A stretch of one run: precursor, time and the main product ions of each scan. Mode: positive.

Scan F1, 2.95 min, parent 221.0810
LOW [<10%]	105.0703; 118.0416; 134.0677; 146.0363; 147.0443; 150.0675; 165.0910; 176.0470; 177.0548; 179.0660; 194.0894; 207.0643
MID [10-30%]	160.0520; 161.0598; 163.0389; 191.0339
HIGH [>30%]	133.0649; 162.0676; 178.0625; 193.0861; 206.0575; 221.0809

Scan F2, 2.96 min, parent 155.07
LOW [<10%]	67.0548; 90.9482; 96.0529; 108.0210; 121.0046; 124.0468; 127.0754; 130.0100; 131.9743; 142.0581
MID [10-30%]	72.9377; 113.9639; 140.0468; 141.0547; 155.0703
HIGH [>30%]	95.0496; 123.0442

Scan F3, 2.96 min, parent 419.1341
LOW [<10%]	165.0544; 166.0626
MID [10-30%]	64.0050; 107.0492; 114.0913; 153.0543; 161.0596; 167.0700; 178.0620; 179.0705; 180.0411; 181.0492; 191.0336; 193.0490; 195.0650; 208.0721
HIGH [>30%]	135.0440; 147.0437; 163.0387; 177.0543; 207.0648; 371.1123

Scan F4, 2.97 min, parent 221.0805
LOW [<10%]	103.0544; 105.0701; 146.0359; 147.0441; 163.0719; 176.0465; 177.0540
MID [10-30%]	118.0413; 134.0679; 160.0517; 161.0595; 162.0673; 163.0387; 179.0655; 191.0335; 194.0890; 207.0621
HIGH [>30%]	133.0646; 178.0621; 193.0856; 206.0570; 221.0804

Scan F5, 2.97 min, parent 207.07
LOW [<10%]	103.0538; 107.0491; 131.0487; 135.0804; 145.0645; 146.0359; 147.0428; 148.0511; 161.0592; 163.0385; 164.0782; 174.0308; 175.0751; 176.0476; 179.0692; 193.0476; 193.0757
MID [10-30%]	163.0750; 176.0828; 192.0418; 192.0733
HIGH [>30%]	191.0699

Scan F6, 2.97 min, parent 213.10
LOW [<10%]	59.0384; 88.0761; 110.0364; 141.0495; 154.0578; 155.0701; 156.0736; 158.9923; 198.0523
MID [10-30%]	125.0598; 170.0573
HIGH [>30%]	57.0342; 58.0375; 153.0545

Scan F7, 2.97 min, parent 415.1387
LOW [<10%]	103.0547; 105.0702; 106.0414; 114.0916; 121.0648; 146.0361; 150.0631; 153.0547; 161.0597; 165.0545; 175.0753; 179.0700; 187.0757; 215.0704; 323.0922
MID [10-30%]	131.0492; 133.0648; 147.0440; 178.0613; 193.0495
HIGH [>30%]	149.0597; 177.0546

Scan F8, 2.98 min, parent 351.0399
LOW [<10%]	212.9845; 252.9794; 253.9874; 281.9785
MID [10-30%]	63.9464; 63.9503; 114.0916; 163.0390; 164.0465; 192.0780; 241.0151; 256.9740; 265.9511; 266.9950; 269.0113; 271.9973; 283.9612; 294.9905; 313.0005
HIGH [>30%]	236.9846; 238.9638; 280.9744

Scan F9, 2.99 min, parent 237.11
LOW [<10%]	164.0786; 166.0625; 175.0749; 176.0824; 178.0626; 190.0625; 191.0345; 192.0737; 207.0649; 222.0859; 223.0598; 237.1100
MID [10-30%]	176.0468; 193.0494; 204.0417; 205.0858; 207.0288; 207.0974; 222.0522
HIGH [>30%]	163.0753; 191.0702; 206.0937

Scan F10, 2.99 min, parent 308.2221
LOW [<10%]	81.0703; 262.2156; 291.2146
HIGH [>30%]	290.2113; 308.2219

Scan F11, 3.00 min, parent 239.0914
LOW [<10%]	194.0895
MID [10-30%]	55.0185; 147.0440; 151.0751; 161.0598; 162.0675; 163.0391; 164.0466; 183.0650; 191.0331; 196.0730; 207.0961; 208.0722; 222.0841
HIGH [>30%]	133.0648; 178.0622; 179.0701; 192.0415; 193.0860; 206.0574; 207.0649; 221.0805

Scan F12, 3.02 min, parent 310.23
LOW [<10%]	180.1337; 236.9846; 238.9641; 263.2198; 290.2107; 293.2207
MID [10-30%]	292.2173
HIGH [>30%]	291.2144; 310.2278

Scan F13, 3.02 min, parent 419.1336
LOW [<10%]	64.9304; 95.0496; 133.0284; 164.0428; 165.0549; 178.0616; 191.0339; 223.0601
MID [10-30%]	123.0442; 167.0702; 177.0547; 179.0703; 180.0415; 183.0652; 193.0497; 195.0651; 371.1130
HIGH [>30%]	135.0440; 147.0441; 153.0546; 163.0388; 207.0649

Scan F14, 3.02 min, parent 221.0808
LOW [<10%]	118.0413; 134.0683; 147.0440; 165.0912; 176.0466; 177.0545; 179.0659; 188.0470; 194.0890
MID [10-30%]	105.0701; 146.0363; 160.0516; 161.0598; 162.0675; 163.0388; 191.0337; 207.0641
HIGH [>30%]	133.0648; 178.0624; 193.0858; 206.0572; 221.0805

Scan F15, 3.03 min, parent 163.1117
LOW [<10%]	69.0705; 135.0805
MID [10-30%]	55.0185; 67.0548; 81.0704; 84.9601; 91.0546; 95.0494; 95.0859; 105.0701; 107.0494; 113.9638; 119.0856; 121.0649; 121.1012
HIGH [>30%]	79.0547; 93.0702; 107.0858; 117.0700; 135.1167; 145.1011; 163.1116

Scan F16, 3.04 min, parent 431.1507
LOW [<10%]	64.0324; 114.0914; 325.1219; 338.0920; 356.1040; 369.0599; 370.1141; 381.1140; 384.0833; 388.1306; 403.1548
MID [10-30%]	315.1385; 343.1318; 353.1168; 371.1273; 375.1585; 385.0915; 399.1224; 400.1177; 401.1004; 416.1255
HIGH [>30%]	431.1487

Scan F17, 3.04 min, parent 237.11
LOW [<10%]	55.9351; 63.9516; 169.9322; 176.0468; 178.0619; 183.9120; 190.0625; 191.0343; 192.0733; 193.0497; 201.9225; 207.0656; 237.1100
MID [10-30%]	204.0416; 205.0857; 207.0288; 207.0975; 213.9224; 222.0520
HIGH [>30%]	163.0751; 191.0700; 206.0936

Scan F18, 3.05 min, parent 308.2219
LOW [<10%]	262.2164; 291.2149
HIGH [>30%]	290.2109; 308.2215

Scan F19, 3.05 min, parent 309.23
LOW [<10%]	81.0699; 114.0911; 136.0751; 179.1297; 236.9838; 249.1454; 262.2161; 272.2002; 292.2173
HIGH [>30%]	290.2109; 291.2144

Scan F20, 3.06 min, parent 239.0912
MID [10-30%]	55.0184; 119.0490; 147.0438; 162.0670; 165.0908; 177.0544; 181.0493; 193.0492; 207.0954; 208.0712
HIGH [>30%]	133.0647; 151.0752; 161.0596; 178.0623; 179.0699; 183.0648; 192.0412; 193.0858; 196.0727; 206.0573; 207.0647; 221.0804

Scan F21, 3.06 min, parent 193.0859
LOW [<10%]	91.0545; 103.0544; 115.0543; 118.0411; 133.1012; 134.0680; 135.0438; 137.0593; 149.0588; 150.0673; 160.0510; 162.0667; 165.0541; 165.0905; 175.0749; 177.0537; 178.0624
MID [10-30%]	55.0185; 105.0700; 193.0857
HIGH [>30%]	133.0646; 161.0594

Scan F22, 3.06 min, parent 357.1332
LOW [<10%]	103.0543; 121.0646; 247.0745; 289.0845
MID [10-30%]	114.0915; 131.0493; 147.0438; 151.0748; 153.0546; 167.0704; 175.0761; 179.0701; 203.0702; 261.0914
HIGH [>30%]	105.0698; 133.0648; 137.0594; 149.0594; 161.0596; 163.0386; 163.0753; 177.0543

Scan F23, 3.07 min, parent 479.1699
LOW [<10%]	71.0217; 85.0762; 141.0933; 162.0636; 168.0723; 193.0856; 228.1586; 242.0904; 268.1053; 279.1007; 281.0812; 281.1181; 295.0966; 307.0989
MID [10-30%]	105.0699; 267.1012
HIGH [>30%]	114.0914; 133.0649; 161.0593; 167.0699; 241.0854; 269.0800

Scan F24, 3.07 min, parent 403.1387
LOW [<10%]	114.0914; 133.0282; 147.0437; 163.0751; 180.0779; 193.0493; 193.0821; 199.0387
MID [10-30%]	63.9571; 131.0493; 132.0569; 160.0515; 161.0594; 167.0701; 177.0544; 189.0543; 191.0698; 207.0645; 231.0649
HIGH [>30%]	137.0595; 165.0543; 192.0778

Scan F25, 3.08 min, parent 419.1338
LOW [<10%]	95.0492; 107.0490; 123.0438; 164.0424; 178.0614; 193.0490; 371.1128
MID [10-30%]	64.9324; 133.0281; 147.0442; 161.0595; 177.0544; 179.0699; 180.0413; 183.0650; 195.0648
HIGH [>30%]	114.0916; 135.0439; 153.0543; 163.0387; 167.0698; 207.0650

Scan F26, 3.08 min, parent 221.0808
LOW [<10%]	64.0795; 176.0468; 177.0538; 179.0674; 188.0460
MID [10-30%]	64.0759; 105.0700; 146.0359; 160.0516; 161.0596; 162.0676; 163.0387; 174.9847; 189.0535; 191.0340; 204.1745
HIGH [>30%]	133.0646; 178.0620; 193.0855; 206.0569; 207.0643; 221.0801

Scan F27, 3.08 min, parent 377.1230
MID [10-30%]	95.0493; 109.0283; 111.0440; 114.0919; 123.0438; 137.0596; 139.0388; 141.0540; 149.0592; 151.0750; 163.0386; 181.0848; 193.0488; 207.0649
HIGH [>30%]	63.9976; 133.0281; 165.0544; 167.0700; 177.0543; 179.0701; 180.0778; 192.0778

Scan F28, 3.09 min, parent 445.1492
LOW [<10%]	131.0486; 164.0464; 165.0546; 176.0460; 178.0616; 192.0413; 353.1006; 355.0790; 385.1256
MID [10-30%]	114.0913; 147.0443; 151.0748; 153.0545; 161.0593; 163.0749; 177.0543; 179.0699; 191.0699; 193.0492; 208.0697; 215.0698
HIGH [>30%]	207.0646

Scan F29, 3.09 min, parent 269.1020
MID [10-30%]	74.0968; 121.0649; 149.0595; 153.0908; 193.0490; 206.0569; 208.0725; 251.0902
HIGH [>30%]	166.0623; 167.0699; 177.0543; 178.0621; 181.0856; 194.0567; 207.0285; 209.0802; 211.0597; 222.0519; 223.0595; 223.0947; 226.0831; 237.0753

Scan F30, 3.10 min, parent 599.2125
LOW [<10%]	81.0339; 161.0592; 203.0699; 217.0855; 287.0898; 307.0960
MID [10-30%]	64.0533; 153.0544; 165.0543; 168.0780; 173.0595; 177.0544; 178.0618; 196.0729; 205.0849; 269.0806; 286.0831; 299.0902; 316.0901; 339.1227
HIGH [>30%]	167.0699; 315.0858

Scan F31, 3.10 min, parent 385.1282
LOW [<10%]	133.0651; 149.0594; 167.0703; 292.0725; 295.0952; 307.0956
MID [10-30%]	131.0490; 132.0569; 133.0282; 137.0595; 147.0438; 160.0516; 161.0233; 177.0544; 191.0699; 193.0495; 235.0749; 280.0727; 353.1015
HIGH [>30%]	161.0595; 165.0544; 192.0778

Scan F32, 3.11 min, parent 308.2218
LOW [<10%]	67.0548; 81.0703; 95.0858; 109.0650; 114.0915; 119.0854; 121.0650; 237.0761; 262.2165; 291.2186
HIGH [>30%]	290.2113; 308.2220

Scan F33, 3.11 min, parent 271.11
MID [10-30%]	150.0631; 195.0611; 206.0536; 207.0607; 211.0601; 222.0502; 228.0889
HIGH [>30%]	167.0666; 178.0585; 179.0663; 180.0374; 182.0893; 194.0535; 208.0322; 209.0771; 210.0843; 212.0635; 223.0560; 224.0634; 224.0990; 227.0869; 238.0791

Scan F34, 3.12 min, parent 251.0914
LOW [<10%]	149.0597; 165.0546; 176.0470; 179.0702; 190.0624; 193.0843; 194.0528; 207.0653; 209.0763; 222.0482; 224.0999; 233.0805
MID [10-30%]	163.0753; 177.0545; 191.0703; 192.0780; 236.0679; 251.0911
HIGH [>30%]	193.0496; 208.0730; 221.0445; 223.0964

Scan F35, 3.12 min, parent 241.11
LOW [<10%]	91.0545; 123.0807; 138.0675; 167.0701; 182.0910; 184.0727; 196.0728; 208.0730; 212.0632; 227.0868
MID [10-30%]	121.0649; 149.0597; 153.0909; 166.0624; 179.0338; 183.0651; 193.0494; 198.0885; 241.1065
HIGH [>30%]	181.0858; 211.0600; 226.0834

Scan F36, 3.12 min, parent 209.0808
MID [10-30%]	91.0547; 93.0701; 103.0544; 106.0416; 151.0389; 151.0753; 153.0907; 163.0388; 165.0546; 167.0700; 179.0337; 179.0680; 193.0492; 203.9379
HIGH [>30%]	121.0649; 149.0596; 166.0623; 177.0545; 178.0623; 181.0858; 194.0572; 209.0808

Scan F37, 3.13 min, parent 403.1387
LOW [<10%]	107.0497; 178.0622; 179.0705; 231.0658
MID [10-30%]	131.0493; 132.0573; 133.0284; 147.0441; 149.0598; 160.0521; 161.0230; 167.0705; 177.0545; 180.0783; 182.0932; 191.0703; 193.0494; 353.1009
HIGH [>30%]	137.0597; 161.0597; 165.0547; 192.0781

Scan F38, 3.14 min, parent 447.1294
MID [10-30%]	114.0916; 167.0699; 193.0495; 239.0344; 267.0286; 299.0558; 331.0808; 337.0721; 341.0648; 342.0717; 345.0592; 365.0634; 391.1023; 397.0917; 398.0989
HIGH [>30%]	169.0494; 221.0447; 223.0600; 327.0500; 328.0564; 359.0769; 383.0751

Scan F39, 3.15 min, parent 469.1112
LOW [<10%]	96.0813; 109.0380; 192.8177; 228.1590; 253.0438; 299.0647
MID [10-30%]	64.9155; 424.0721; 439.0628
HIGH [>30%]	114.0915; 423.0684; 469.1109

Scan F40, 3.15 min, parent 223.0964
LOW [<10%]	85.0289; 105.0702; 120.0571; 131.0492; 145.0647; 148.0518; 159.0440; 164.0789; 167.0702; 173.0595; 177.0544; 181.0858; 192.0774; 194.0531
MID [10-30%]	103.0545; 107.0494; 135.0804; 191.0702; 208.0729
HIGH [>30%]	163.0753; 193.0495; 223.0962

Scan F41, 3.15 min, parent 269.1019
MID [10-30%]	121.0647; 149.0595; 153.0910; 167.0699; 193.0489; 194.0569; 198.0524; 205.0491; 223.0952
HIGH [>30%]	166.0623; 177.0542; 178.0625; 179.0333; 181.0857; 207.0284; 208.0726; 209.0807; 211.0600; 222.0520; 223.0597; 226.0834; 237.0750

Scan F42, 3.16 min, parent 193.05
LOW [<10%]	64.0407; 107.0494; 109.0649; 133.0648; 135.0440; 135.0804; 148.0471; 152.0226; 154.0485; 163.0387; 163.0536; 164.0785; 179.0336
MID [10-30%]	137.0595; 143.0176; 150.0309; 177.0544
HIGH [>30%]	91.0546; 119.0492; 147.0439; 165.0544; 193.0493

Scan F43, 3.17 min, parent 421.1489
LOW [<10%]	198.0838; 226.0806
MID [10-30%]	57.0341; 133.0282; 137.0596; 147.0440; 153.0544; 163.0386; 166.0621; 169.0492; 177.0543; 182.0570; 183.0647; 194.0555; 207.0650; 227.0910
HIGH [>30%]	165.0544; 178.0619; 179.0700; 193.0493; 197.0805; 225.0754

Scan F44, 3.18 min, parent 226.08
LOW [<10%]	139.0392; 149.0599; 153.0547; 156.0418; 167.0706; 171.0654; 177.0548; 195.0661; 197.0447
MID [10-30%]	194.0576
HIGH [>30%]	57.0343

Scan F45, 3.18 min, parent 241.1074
LOW [<10%]	64.0936; 107.0496; 131.0494; 164.0795; 167.0709; 173.0603; 181.0861; 185.0809; 192.0777; 195.1018; 197.0449; 209.0769; 226.0843; 241.1075
MID [10-30%]	135.0807; 170.0576; 191.0705; 223.0966
HIGH [>30%]	57.0343; 163.0756; 193.0500; 208.0735

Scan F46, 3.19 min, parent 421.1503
MID [10-30%]	133.0286; 137.0597; 147.0444; 153.0549; 163.0391; 169.0499; 177.0549; 180.0739; 182.0579; 194.0544; 198.0846; 207.0654; 226.0800; 227.0918
HIGH [>30%]	57.0343; 165.0549; 166.0625; 178.0626; 179.0706; 193.0499; 197.0811; 225.0760

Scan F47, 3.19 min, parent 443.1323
LOW [<10%]	55.9011; 66.0030; 114.0912; 202.8223; 219.0630; 232.0698; 248.0608; 254.9891; 443.1315
HIGH [>30%]	247.0575

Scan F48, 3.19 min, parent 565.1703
LOW [<10%]	265.0855; 293.0787
MID [10-30%]	153.0545; 168.0783; 177.0543; 189.0548; 196.0726; 219.0653; 263.0706; 279.0651; 280.0720; 281.0443; 281.0802; 295.0950; 296.0672; 311.0897; 323.0909
HIGH [>30%]	147.0439; 178.0623; 251.0700; 295.0602; 310.0834

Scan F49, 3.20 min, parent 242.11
LOW [<10%]	58.0376; 107.0495; 145.0649; 164.0789; 167.0703; 173.0598; 181.0859; 185.0808; 192.0760; 194.0531; 197.0447; 224.1004; 226.0836
MID [10-30%]	135.0806; 170.0574; 191.0705; 209.0766; 223.0966
HIGH [>30%]	57.0343; 163.0755; 193.0498; 208.0732

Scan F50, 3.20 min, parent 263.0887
HIGH [>30%]	57.0648; 86.0555; 103.8531; 118.9981; 133.0388

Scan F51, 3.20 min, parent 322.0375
LOW [<10%]	250.9635; 252.9794; 253.9865; 254.9585; 257.9777; 265.9871; 268.9748; 269.0110; 270.9539; 283.9972; 289.0005; 297.0046; 300.0242; 302.0095; 313.0006; 318.0351
MID [10-30%]	270.9901; 274.9850; 281.0105
HIGH [>30%]	256.9744; 299.0213; 317.0321

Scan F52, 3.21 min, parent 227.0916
LOW [<10%]	58.0375; 64.9125; 139.0389; 156.0413; 171.0648; 179.0343; 195.0606; 197.0445; 209.0805
MID [10-30%]	227.0910
HIGH [>30%]	57.0342; 194.0572

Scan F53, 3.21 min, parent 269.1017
MID [10-30%]	121.0650; 149.0597; 153.0907; 166.0625; 167.0701; 193.0494; 205.0491; 206.0572; 223.0957
HIGH [>30%]	177.0543; 178.0621; 179.0341; 181.0858; 194.0572; 207.0288; 208.0729; 209.0805; 211.0601; 222.0521; 223.0602; 226.0834; 237.0755

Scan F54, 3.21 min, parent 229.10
LOW [<10%]	59.0385; 139.0391; 140.0424; 156.0420; 157.0453; 171.0653; 172.0687; 173.0704; 180.0374; 194.0576; 196.0628; 210.0845; 211.0868; 229.0970
HIGH [>30%]	57.0343; 58.0376; 195.0610

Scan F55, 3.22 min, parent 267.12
LOW [<10%]	57.0343; 64.0234; 105.0550; 181.0860; 191.0703; 194.0895; 205.0499; 206.0936; 209.0810; 220.0734; 222.0850; 223.0611; 235.0967; 237.1096; 252.0995
MID [10-30%]	177.0548; 178.0626; 205.0860; 237.0760
HIGH [>30%]	193.0862; 221.0810; 236.1046

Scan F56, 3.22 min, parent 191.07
LOW [<10%]	103.0546; 105.0702; 107.0493; 118.0416; 120.0573; 131.0493; 132.0568; 133.0650; 133.1014; 135.0804; 145.0649; 147.0440; 149.0600; 159.0443; 160.0520; 164.0787; 176.0469
MID [10-30%]	148.0519; 161.0598
HIGH [>30%]	163.0754; 177.0546; 191.0703

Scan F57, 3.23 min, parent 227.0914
LOW [<10%]	58.0375; 63.9477; 139.0388; 156.0417; 171.0649; 172.0685; 179.0336; 195.0606; 209.0805
MID [10-30%]	227.0911
HIGH [>30%]	57.0342; 194.0572

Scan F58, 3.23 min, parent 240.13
LOW [<10%]	135.0804; 167.0699; 181.0852; 192.0777; 193.0857; 195.0650; 196.0725; 197.0439; 208.1073; 210.0844; 226.0833
MID [10-30%]	163.0751; 170.0572; 177.0545; 191.0700; 193.0495; 209.0806; 223.0962; 225.1075
HIGH [>30%]	57.0342; 208.0729; 224.1041

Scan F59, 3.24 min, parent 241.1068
LOW [<10%]	145.0648; 167.0703; 173.0596; 181.0856; 185.0815; 192.0768; 195.1016; 197.0439; 209.0771; 210.0837; 226.0834; 226.1092
MID [10-30%]	135.0804; 170.0573; 191.0701; 223.0966; 225.1076; 241.1071
HIGH [>30%]	57.0342; 163.0753; 193.0495; 208.0730

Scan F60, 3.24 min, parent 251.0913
LOW [<10%]	161.0234; 175.0389; 177.0544; 190.0625; 191.0338; 191.0699; 192.0776; 203.0953; 205.0494; 208.0728; 218.0571; 222.0478; 229.0742; 235.0601; 247.0847
MID [10-30%]	193.0495; 203.0338; 207.0652; 237.0715
HIGH [>30%]	221.0443; 236.0678; 251.0912

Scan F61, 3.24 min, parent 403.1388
LOW [<10%]	263.0702; 280.0728; 353.1017
MID [10-30%]	132.0571; 133.0284; 133.0650; 147.0441; 149.0597; 161.0232; 163.0388; 163.0750; 178.0616; 179.0701; 180.0778; 191.0703; 193.0496
HIGH [>30%]	137.0597; 161.0595; 165.0546; 167.0702; 177.0545; 192.0780

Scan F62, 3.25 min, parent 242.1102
LOW [<10%]	58.0375; 107.0493; 131.0490; 145.0646; 164.0786; 167.0701; 173.0593; 192.0756; 194.0527; 195.1016; 197.0441; 224.0996; 226.0833
MID [10-30%]	135.0803; 170.0571; 191.0701; 209.0761; 223.0962
HIGH [>30%]	57.0342; 163.0752; 193.0494; 208.0728

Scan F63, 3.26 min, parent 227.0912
LOW [<10%]	58.0375; 139.0389; 156.0418; 171.0648; 195.0610; 197.0448; 209.0811
MID [10-30%]	227.0910
HIGH [>30%]	57.0341; 194.0571

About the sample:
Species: Euphorbiaceae
Mass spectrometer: Q-Exactive Plus
Preparation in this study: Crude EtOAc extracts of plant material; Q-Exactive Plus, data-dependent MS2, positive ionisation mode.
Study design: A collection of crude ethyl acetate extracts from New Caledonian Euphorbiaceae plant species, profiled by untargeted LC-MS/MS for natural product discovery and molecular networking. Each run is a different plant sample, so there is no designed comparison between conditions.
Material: plant crude extract
Extract: ethyl acetate
Method: Q-Exactive Plus, ddMS2, positive mode
Setting: New Caledonia
Study: New Caledonian Euphorbiaceae part1
Accession: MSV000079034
